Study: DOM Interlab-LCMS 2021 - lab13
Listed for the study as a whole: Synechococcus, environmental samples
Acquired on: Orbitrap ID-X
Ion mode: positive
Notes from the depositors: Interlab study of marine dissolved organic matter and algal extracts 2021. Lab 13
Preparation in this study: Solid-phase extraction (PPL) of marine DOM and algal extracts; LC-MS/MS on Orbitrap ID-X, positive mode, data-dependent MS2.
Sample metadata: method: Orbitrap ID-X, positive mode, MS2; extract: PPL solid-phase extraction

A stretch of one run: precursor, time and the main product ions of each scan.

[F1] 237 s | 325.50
93.13;60, 124.20;172, 136.21;1000, 153.25;697, 155.22;231, 169.22;125, 173.27;110, 213.29;146, 218.33;259, 250.39;154, 259.34;122, 278.41;482, 307.43;138, 307.47;147, 308.42;141, 325.46;297, 325.50;577, 325.54;135

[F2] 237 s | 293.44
123.20;41, 127.16;18, 146.85;19, 162.25;53, 215.33;41, 216.28;38, 233.32;37, 233.36;45, 235.38;41, 243.35;82, 247.39;39, 248.37;30, 261.38;78, 275.41;141, 276.40;78, 293.40;107, 293.44;1000, 293.48;417

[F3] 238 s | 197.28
55.07;456, 73.01;59, 79.13;348, 81.11;68, 81.15;288, 95.14;177, 95.18;180, 105.17;343, 107.16;241, 109.17;361, 114.08;81, 123.20;423, 132.10;57, 133.20;181, 137.17;60, 137.20;733, 151.23;1000, 169.25;430, 179.25;311, 179.28;201, 197.31;201, 197.32;262

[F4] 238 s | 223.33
88.13;406, 91.14;80, 94.16;464, 102.16;275, 113.14;468, 114.08;583, 118.18;521, 120.16;323, 132.11;121, 136.21;1000, 142.10;355, 146.20;570, 160.13;149, 163.25;102, 164.23;176, 174.23;359, 205.34;127, 206.29;285, 223.26;120, 223.33;217, 223.34;93, 223.37;353

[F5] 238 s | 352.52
70.10;47, 87.13;121, 160.26;541, 173.55;84, 246.36;64, 274.38;71, 302.40;71, 307.43;63, 321.43;95, 335.46;194, 335.49;111, 336.44;61, 352.49;166, 352.50;117, 352.53;906, 352.56;1000, 352.60;69

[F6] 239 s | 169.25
53.09;69, 55.07;1000, 67.12;122, 79.13;537, 81.11;131, 81.15;261, 91.14;104, 95.14;118, 95.18;247, 105.17;240, 107.16;166, 109.14;52, 109.17;409, 123.20;378, 128.15;36, 133.20;171, 137.16;98, 137.24;64, 141.23;55, 151.23;406, 169.22;160, 169.25;240

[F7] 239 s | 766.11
103.96;60, 109.07;68, 111.87;54, 114.11;56, 117.82;60, 117.86;59, 118.22;55, 141.67;67, 143.23;80, 159.94;71, 169.22;95, 173.26;171, 173.54;1000, 243.64;97, 276.43;114, 287.12;93, 303.70;97, 316.46;184, 332.30;91, 345.55;101, 366.12;97, 562.83;189

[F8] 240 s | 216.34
59.11;57, 69.10;44, 71.12;155, 95.14;35, 99.14;1000, 105.14;97, 124.20;35, 135.21;119, 152.23;61, 156.26;39, 163.24;199, 170.26;85, 181.27;425, 198.29;45, 199.29;201, 216.24;101, 216.32;125, 216.34;59, 216.35;73

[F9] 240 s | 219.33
62.03;48, 81.11;62, 84.13;261, 85.13;176, 109.14;51, 116.19;140, 117.19;151, 127.16;69, 131.22;125, 144.21;202, 145.21;282, 159.20;52, 173.54;112, 177.24;95, 201.30;132, 205.23;63, 219.29;583, 219.32;97, 219.33;771, 219.36;142, 219.37;1000, 219.39;99

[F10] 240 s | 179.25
55.07;157, 55.99;338, 59.11;1000, 73.14;254, 91.14;282, 97.06;157, 103.18;219, 105.17;295, 109.17;336, 115.09;359, 133.20;243, 133.23;226, 137.20;390, 146.85;95, 151.22;406, 161.22;235, 161.26;200, 179.21;233, 179.25;295, 179.26;206, 179.28;388, 179.30;337

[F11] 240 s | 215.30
55.07;219, 73.10;28, 79.13;226, 81.11;38, 81.15;312, 85.11;40, 95.18;175, 101.12;32, 105.17;155, 107.16;150, 109.17;300, 119.20;146, 123.20;361, 133.20;116, 137.20;361, 137.23;151, 151.23;844, 169.25;1000, 173.54;160, 179.25;209, 197.28;172, 215.24;57

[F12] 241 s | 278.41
139.18;14, 149.17;20, 151.21;28, 154.20;22, 160.27;37, 166.25;51, 169.22;37, 173.54;24, 186.26;38, 204.30;25, 214.13;17, 218.33;59, 219.27;114, 246.36;37, 247.35;37, 260.39;40, 260.42;24, 261.38;54, 278.38;92, 278.41;1000, 278.45;621, 278.49;142

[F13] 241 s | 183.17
57.00;184, 67.12;50, 73.01;97, 81.15;82, 91.04;70, 91.14;48, 95.18;120, 98.07;70, 99.14;83, 109.17;72, 114.08;1000, 119.09;98, 123.20;204, 124.20;102, 132.10;183, 137.23;62, 142.10;176, 151.23;53, 160.13;78, 165.25;88, 183.25;70, 183.28;91

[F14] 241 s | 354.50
85.11;44, 146.84;36, 273.38;65, 276.36;60, 278.38;64, 295.42;67, 319.43;70, 322.41;82, 323.44;67, 336.44;106, 336.48;97, 337.47;186, 338.46;75, 354.47;129, 354.50;187, 354.52;104, 354.54;1000, 354.58;280

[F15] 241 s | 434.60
73.07;60, 155.87;65, 173.54;448, 291.41;96, 335.44;124, 353.44;88, 363.47;159, 381.46;118, 381.49;181, 393.56;106, 399.52;344, 399.55;94, 416.56;148, 416.60;237, 417.54;372, 417.58;115, 418.57;107, 434.58;443, 434.62;1000, 434.65;655, 434.69;105, 434.74;70

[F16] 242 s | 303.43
60.14;131, 72.15;45, 85.11;52, 86.18;77, 97.16;41, 111.15;41, 135.18;49, 146.85;31, 164.21;104, 173.54;45, 186.35;50, 209.09;37, 243.35;52, 245.21;52, 259.40;43, 271.38;55, 285.41;41, 285.43;37, 303.40;47, 303.43;1000, 303.47;543, 303.51;110

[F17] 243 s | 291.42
85.11;21, 105.14;35, 139.18;22, 154.20;23, 173.55;48, 174.23;136, 203.28;55, 204.28;50, 229.36;68, 231.31;52, 231.34;83, 232.31;240, 234.31;51, 247.39;44, 250.33;101, 251.30;48, 259.33;166, 259.36;81, 273.39;93, 291.39;1000, 291.42;845, 291.46;369

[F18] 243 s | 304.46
60.14;52, 85.11;21, 86.18;48, 99.14;38, 113.17;42, 135.18;24, 159.25;42, 164.21;48, 166.29;46, 201.30;46, 205.30;42, 223.32;46, 245.21;42, 269.37;39, 273.39;43, 287.42;55, 304.42;66, 304.46;1000, 304.49;861, 304.53;47

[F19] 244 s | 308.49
59.11;33, 120.20;262, 144.21;122, 161.25;139, 231.34;36, 259.33;28, 263.40;34, 273.39;39, 290.43;29, 291.39;88, 291.42;163, 292.37;30, 292.41;32, 308.42;55, 308.45;149, 308.49;1000, 308.53;218

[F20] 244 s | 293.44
123.20;27, 139.18;20, 169.22;14, 215.33;69, 233.36;61, 234.34;29, 243.35;91, 247.35;25, 248.37;32, 261.35;31, 261.38;73, 275.38;27, 275.41;235, 276.36;27, 276.40;57, 293.40;110, 293.44;1000, 293.48;107

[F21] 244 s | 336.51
75.10;25, 123.17;24, 127.16;22, 139.18;21, 163.26;40, 164.27;36, 173.54;47, 246.36;34, 259.36;38, 277.39;58, 291.42;43, 295.42;46, 305.42;69, 319.41;35, 319.44;155, 320.43;37, 336.44;64, 336.48;251, 336.51;1000, 336.55;385

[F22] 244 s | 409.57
126.18;112, 129.23;294, 146.84;53, 146.85;66, 169.22;56, 230.38;96, 301.41;97, 316.85;53, 328.41;55, 346.47;100, 368.50;95, 374.49;119, 375.48;121, 377.51;169, 391.50;134, 391.54;336, 392.53;255, 393.48;53, 409.53;133, 409.57;1000, 409.60;733, 409.65;159

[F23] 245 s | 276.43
69.10;13, 93.16;30, 109.17;31, 123.17;27, 137.20;36, 165.22;134, 167.24;51, 173.55;39, 189.24;16, 195.29;35, 209.29;95, 241.35;43, 245.37;32, 258.39;35, 258.40;46, 276.40;235, 276.42;148, 276.43;1000, 276.47;354

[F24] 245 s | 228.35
57.09;223, 67.12;210, 81.15;551, 93.16;141, 95.14;144, 95.18;205, 105.17;209, 109.17;792, 109.21;223, 111.15;196, 127.20;175, 133.23;305, 137.20;1000, 146.84;75, 146.85;74, 151.26;207, 155.22;257, 169.22;75, 173.25;203, 225.85;63

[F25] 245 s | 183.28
57.00;61, 71.12;275, 73.01;35, 81.15;145, 93.16;84, 95.18;159, 97.16;176, 99.14;1000, 114.08;373, 119.09;29, 123.20;256, 124.20;74, 125.18;242, 127.20;177, 132.11;53, 137.23;183, 141.23;92, 142.10;50, 147.23;74, 155.26;215, 165.25;249, 183.28;576

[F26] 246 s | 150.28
91.14;1000, 119.20;214, 150.28;129

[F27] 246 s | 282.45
87.13;22, 89.15;1000, 107.18;22, 133.22;474, 173.54;26, 177.29;121, 194.31;43, 195.32;34, 208.34;24, 239.39;36, 250.35;20, 264.38;38, 282.41;79, 282.45;502, 282.49;152

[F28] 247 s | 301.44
89.15;1000, 90.15;450, 98.16;119, 124.14;32, 133.22;458, 134.22;405, 177.29;78, 178.29;173, 196.32;44, 240.39;51, 241.36;43, 283.46;46, 284.46;991, 301.42;44, 301.44;38, 301.45;67, 301.49;72

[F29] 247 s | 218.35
55.99;38, 71.12;60, 95.18;61, 99.14;439, 115.09;127, 123.20;118, 127.20;67, 137.23;67, 141.23;57, 151.23;64, 155.26;150, 158.24;56, 165.25;200, 173.54;118, 177.15;110, 183.28;1000, 195.18;91, 201.15;27, 218.26;29, 218.30;55, 218.33;172, 218.37;506

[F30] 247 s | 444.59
85.11;254, 99.14;343, 111.15;480, 127.16;165, 129.18;457, 143.21;294, 155.19;219, 169.22;181, 173.54;256, 249.34;1000, 269.48;243, 345.44;261, 363.47;379, 377.46;192, 381.50;290, 391.49;457, 391.53;327, 395.49;149, 409.52;886, 409.55;363, 427.55;566, 444.62;541

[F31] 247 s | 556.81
83.13;91, 98.16;40, 110.17;66, 124.20;144, 146.84;22, 146.85;32, 150.28;41, 156.26;42, 160.26;82, 170.25;47, 174.29;1000, 175.29;107, 182.26;54, 200.29;85, 218.32;41, 352.55;42, 366.58;76, 367.58;48, 521.65;34, 539.69;27, 556.77;55, 556.82;92

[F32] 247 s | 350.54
127.16;14, 173.54;45, 241.34;32, 277.39;39, 291.42;59, 301.42;56, 309.45;32, 310.44;101, 315.45;39, 319.44;89, 332.51;84, 333.44;37, 333.47;166, 350.47;97, 350.51;257, 350.54;1000, 350.58;110

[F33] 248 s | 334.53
164.31;51, 173.54;42, 243.35;30, 275.38;45, 275.41;27, 289.44;31, 303.43;28, 316.50;40, 317.43;43, 317.46;166, 334.42;25, 334.46;61, 334.48;37, 334.50;246, 334.53;1000, 334.57;41

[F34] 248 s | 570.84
75.10;34, 83.13;147, 86.18;36, 111.15;84, 124.20;348, 125.20;59, 128.20;36, 142.23;192, 170.25;81, 173.54;195, 173.55;104, 174.29;1000, 175.29;97, 188.28;60, 471.60;42, 499.62;39, 517.65;42, 517.69;34, 535.64;38, 535.68;49, 556.70;30, 570.84;92

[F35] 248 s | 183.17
57.00;58, 69.10;37, 71.12;287, 81.15;140, 93.16;83, 95.18;160, 97.16;169, 99.14;1000, 109.21;80, 114.08;359, 119.09;47, 119.20;76, 123.20;283, 125.18;268, 127.20;148, 132.11;81, 137.23;185, 141.23;115, 142.10;68, 155.26;225, 165.25;253, 183.28;549

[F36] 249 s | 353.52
139.18;65, 217.31;46, 219.33;155, 220.31;43, 276.36;47, 290.39;38, 292.37;95, 321.43;51, 335.42;65, 335.46;67, 335.49;62, 336.44;70, 336.48;50, 353.45;99, 353.48;140, 353.52;1000, 353.56;163

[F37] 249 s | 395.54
69.10;49, 136.21;119, 173.54;239, 317.43;123, 332.44;99, 335.46;197, 350.47;98, 361.49;128, 363.48;180, 377.51;315, 377.55;119, 378.49;266, 378.54;108, 379.52;112, 395.54;720, 395.57;1000, 395.61;388

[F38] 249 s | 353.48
139.18;66, 178.26;33, 219.33;132, 276.40;34, 290.39;37, 292.37;69, 308.42;38, 321.43;54, 335.42;39, 335.46;62, 335.49;69, 336.44;68, 336.48;48, 353.45;65, 353.48;140, 353.52;1000, 353.56;265

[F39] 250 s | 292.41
70.13;46, 186.28;81, 214.30;205, 231.32;129, 232.33;39, 232.36;55, 242.32;91, 246.36;288, 248.37;52, 251.30;46, 274.38;652, 274.42;39, 275.41;47, 292.41;882, 292.44;1000, 292.48;652, 292.52;58

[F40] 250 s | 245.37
69.14;19, 79.13;15, 93.16;15, 107.19;15, 111.15;60, 125.18;14, 158.25;34, 173.54;25, 177.15;22, 184.26;19, 185.29;17, 199.32;15, 227.31;150, 227.34;21, 245.33;132, 245.37;1000, 245.41;29

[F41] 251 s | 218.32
56.11;71, 84.13;29, 87.13;62, 98.16;78, 99.14;64, 115.09;59, 115.15;22, 123.20;36, 126.18;38, 151.23;36, 158.24;1000, 165.25;30, 173.54;33, 177.15;111, 183.28;153, 200.29;36, 201.15;34, 204.29;32, 218.33;88, 218.37;259

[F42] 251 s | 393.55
98.16;138, 124.20;136, 126.18;169, 138.19;610, 144.21;193, 146.84;69, 146.85;80, 149.17;113, 150.18;78, 168.23;194, 176.27;238, 286.38;131, 375.49;171, 375.53;218, 376.52;273, 377.51;144, 393.48;78, 393.52;425, 393.56;1000, 393.60;754, 393.63;368

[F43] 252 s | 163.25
55.02;6, 65.04;6, 74.89;7, 79.13;11, 91.14;34, 93.15;21, 95.14;20, 105.14;144, 105.17;10, 117.17;13, 118.18;79, 121.84;6, 135.21;17, 135.23;23, 136.21;95, 145.22;95, 148.21;150, 163.20;14, 163.25;1000, 163.27;34, 163.28;37, 163.29;11

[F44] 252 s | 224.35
60.10;240, 62.12;906, 69.14;76, 81.15;204, 85.04;99, 93.16;119, 109.17;109, 117.09;72, 118.10;253, 125.18;95, 137.20;1000, 152.29;78, 162.13;97, 162.17;89, 166.25;199, 167.24;95, 180.26;109, 180.28;130, 185.26;106, 194.24;145, 208.30;761, 209.29;104

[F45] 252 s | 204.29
55.07;24, 56.11;105, 81.15;52, 84.13;49, 87.13;57, 95.18;184, 98.16;78, 109.17;95, 137.20;77, 158.24;1000, 162.17;22, 162.29;60, 173.54;140, 204.27;57, 204.29;51, 204.30;81, 204.34;263, 204.36;49

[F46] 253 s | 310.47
88.13;143, 132.21;53, 135.18;14, 160.23;68, 161.26;31, 165.25;39, 190.31;51, 192.29;110, 208.34;39, 250.39;165, 252.37;40, 268.42;67, 293.40;32, 310.44;46, 310.47;1000, 310.51;229, 310.55;54

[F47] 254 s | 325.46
84.13;172, 136.21;805, 137.20;362, 147.19;110, 179.25;652, 196.29;645, 202.29;111, 262.37;129, 280.40;99, 293.40;144, 293.44;196, 307.43;181, 307.47;137, 308.42;285, 325.46;636, 325.50;1000, 325.54;211

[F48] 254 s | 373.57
81.11;37, 84.16;111, 86.18;94, 123.17;25, 129.23;179, 186.28;46, 227.36;160, 271.40;142, 293.39;49, 311.42;41, 314.49;92, 321.42;48, 339.41;18, 339.44;89, 357.47;49, 358.53;48, 373.51;91, 373.54;73, 373.57;1000, 373.65;90

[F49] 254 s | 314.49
87.13;257, 89.15;578, 103.14;1000, 105.14;46, 131.20;162, 133.22;337, 147.21;98, 149.21;283, 175.27;131, 177.29;146, 240.40;190, 251.40;123, 254.39;149, 269.43;112, 297.45;495, 314.47;127, 314.49;224, 314.51;469

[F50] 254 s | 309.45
59.11;262, 88.13;271, 160.23;134, 168.27;114, 190.31;84, 192.29;188, 249.37;98, 250.39;247, 268.42;90, 274.38;106, 277.39;172, 291.42;256, 292.41;216, 309.41;84, 309.45;1000, 309.49;586

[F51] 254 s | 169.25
55.07;71, 67.12;51, 71.12;189, 79.13;56, 81.15;303, 83.13;58, 85.15;172, 95.14;93, 95.18;74, 99.14;249, 105.17;35, 109.17;381, 123.17;27, 123.20;199, 127.20;1000, 141.23;246, 151.23;280, 169.22;46, 169.25;788

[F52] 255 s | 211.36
67.12;49, 69.14;49, 79.13;48, 81.15;153, 87.11;34, 93.16;82, 95.18;145, 99.12;33, 101.14;88, 107.19;88, 109.21;60, 113.15;21, 115.09;24, 115.17;47, 121.22;84, 124.16;63, 129.08;30, 129.20;58, 135.19;112, 138.19;148, 141.21;82, 211.36;1000

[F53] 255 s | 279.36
69.10;65, 111.15;271, 149.17;157, 163.24;65, 187.27;47, 191.26;143, 193.24;66, 201.25;113, 219.27;279, 219.28;281, 219.33;77, 221.26;164, 233.31;47, 233.36;63, 247.35;71, 261.33;110, 261.38;275, 262.37;66, 279.37;1000, 279.41;628, 279.45;264, 279.49;48

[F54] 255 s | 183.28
55.07;22, 57.00;22, 69.10;33, 71.12;271, 73.01;21, 81.15;114, 93.16;124, 95.18;172, 97.16;227, 99.14;1000, 109.17;71, 114.08;141, 119.20;69, 123.20;251, 125.18;269, 127.20;193, 132.11;83, 137.23;196, 141.23;90, 155.26;200, 165.25;273, 183.28;575

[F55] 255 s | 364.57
70.13;27, 124.24;40, 169.22;37, 173.54;33, 305.42;28, 305.45;25, 314.49;25, 315.45;41, 319.45;28, 323.44;45, 333.47;51, 346.54;22, 347.47;72, 347.50;70, 364.50;131, 364.54;320, 364.57;1000

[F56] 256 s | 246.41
60.14;37, 71.12;31, 84.13;44, 85.11;412, 99.14;1000, 125.18;27, 126.18;63, 154.20;22, 165.25;27, 173.54;69, 186.31;28, 187.28;169, 211.31;30, 229.33;28, 246.36;108, 246.39;817, 246.41;438, 246.43;272

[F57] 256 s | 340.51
111.15;31, 123.20;40, 173.54;58, 190.35;122, 322.45;47, 322.52;43, 323.44;71, 324.43;38, 340.48;63, 340.55;1000

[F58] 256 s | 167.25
57.09;39, 79.13;48, 80.13;150, 85.04;69, 85.15;129, 103.07;24, 107.17;268, 107.19;68, 108.15;73, 108.18;179, 117.16;64, 125.22;66, 135.19;1000, 139.21;47, 149.24;52, 167.24;40, 167.25;127, 167.27;51

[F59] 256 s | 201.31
55.07;84, 69.10;44, 71.12;265, 81.11;49, 81.15;230, 95.18;455, 97.16;173, 99.14;1000, 114.08;70, 116.09;62, 119.20;162, 123.20;581, 125.18;223, 127.20;174, 132.11;194, 137.23;340, 141.23;168, 151.22;207, 155.26;257, 165.25;347, 183.28;730, 201.30;271

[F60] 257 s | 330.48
70.13;216, 99.08;177, 146.85;49, 189.28;92, 203.31;96, 229.38;114, 235.33;89, 249.36;112, 256.41;184, 267.35;90, 277.38;153, 295.37;94, 295.41;211, 313.44;128, 330.48;146, 330.50;1000, 330.52;216, 330.53;489

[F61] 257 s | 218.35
55.99;20, 69.10;20, 81.15;53, 95.18;61, 99.14;404, 115.09;102, 123.20;141, 127.20;93, 137.23;83, 141.23;71, 151.23;70, 155.26;147, 158.24;93, 165.25;260, 173.54;67, 177.15;96, 183.28;1000, 195.18;83, 218.30;70, 218.33;170, 218.37;359

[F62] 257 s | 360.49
72.15;82, 163.24;128, 173.54;144, 215.35;86, 223.28;39, 279.36;127, 279.40;109, 297.39;131, 307.39;91, 307.42;114, 325.41;201, 325.45;179, 343.48;89, 360.50;222, 360.51;127, 360.54;1000, 360.57;762

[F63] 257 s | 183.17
71.12;259, 73.01;42, 81.15;128, 93.16;107, 95.14;75, 95.18;170, 97.16;220, 99.14;1000, 114.08;207, 119.09;35, 119.20;69, 123.17;50, 123.20;264, 125.18;272, 127.20;176, 132.11;97, 137.23;206, 141.23;109, 151.19;50, 155.26;201, 165.25;257, 183.28;543
